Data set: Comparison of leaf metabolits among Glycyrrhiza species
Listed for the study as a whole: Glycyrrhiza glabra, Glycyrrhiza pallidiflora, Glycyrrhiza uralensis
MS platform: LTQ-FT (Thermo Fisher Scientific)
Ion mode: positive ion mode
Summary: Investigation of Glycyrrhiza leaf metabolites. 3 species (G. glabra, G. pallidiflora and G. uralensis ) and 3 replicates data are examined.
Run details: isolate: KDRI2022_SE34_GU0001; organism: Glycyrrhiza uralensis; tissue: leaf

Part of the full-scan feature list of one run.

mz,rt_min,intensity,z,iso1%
1217.247,30.00,2.0e4,-,-
1239.231,30.00,1.8e4,-,-
283.543,30.02,3.0e4,-,-
283.549,30.02,2.6e4,-,-
589.071,30.02,2.5e4,-,-
709.165,30.02,2.4e4,1,32
239.062,30.02,1.9e4,-,-
1175.373,30.02,1.9e4,-,-
283.552,30.02,1.6e4,-,-
309.998,30.05,4.7e4,-,-
1155.172,30.05,4.1e4,1,54
376.091,30.05,3.7e4,-,-
1029.250,30.05,3.3e4,-,-
1133.190,30.05,3.3e4,1,57
451.087,30.05,1.9e4,-,-
988.973,30.05,1.6e4,-,-
945.192,30.07,7.3e4,1,55
621.180,30.07,3.5e4,1,30
940.237,30.07,3.5e4,1,52
659.137,30.07,2.8e4,-,-
481.082,30.07,2.6e4,-,-
923.210,30.07,2.5e4,-,-
307.994,30.07,1.7e4,-,-
610.212,30.07,1.5e4,-,-
554.147,30.09,9.2e4,2,45
735.175,30.09,7.8e4,1,33
376.092,30.09,7.5e4,2,46
730.243,30.09,6.3e4,1,34
735.198,30.09,5.2e4,1,42
339.108,30.09,4.9e4,1,36
977.292,30.09,4.3e4,1,57
732.203,30.09,4.0e4,2,82
965.393,30.09,3.6e4,1,66
713.216,30.09,3.5e4,-,-
713.196,30.09,3.5e4,1,37
972.336,30.09,3.0e4,1,61
1107.288,30.09,2.8e4,1,56
599.174,30.09,2.7e4,-,-
469.354,30.09,2.6e4,1,31
1069.342,30.09,2.5e4,-,-
